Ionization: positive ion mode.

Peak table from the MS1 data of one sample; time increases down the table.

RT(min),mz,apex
3.34,624.627,6.6e3
3.34,468.970,5.9e3
3.34,544.551,3.2e4
3.34,544.296,2.9e4
3.34,725.391,2.8e4
3.34,554.033,8.1e3
3.35,240.150,2.3e4
3.35,603.290,8.8e3
3.36,370.507,1.9e4
3.36,555.254,1.2e4
3.36,779.426,8.3e3
3.36,547.267,5.6e3
3.36,509.250,3.8e4
3.36,339.838,3.4e4
3.36,979.545,1.4e4
3.36,501.263,1.2e4
3.36,528.222,1.1e4
3.36,490.507,8.2e3
3.36,352.485,6.5e3
3.36,520.239,5.7e3
3.36,334.511,5.2e3
3.37,594.546,7.3e3
3.37,199.188,5.7e3
3.37,487.515,3.1e4
3.37,730.763,1.8e4
3.37,401.205,1.0e4
3.37,683.811,9.4e3
3.37,984.428,9.1e3
3.37,482.191,8.9e3
3.37,502.258,8.8e3
3.37,500.160,6.9e3
3.37,883.376,6.1e3
3.37,749.737,6.1e3
3.37,594.300,6.1e3
3.37,702.370,5.5e3
3.37,683.268,5.5e3
3.37,589.282,5.5e3
3.38,469.537,2.1e4
3.38,722.778,1.6e4
3.38,401.201,9.9e3
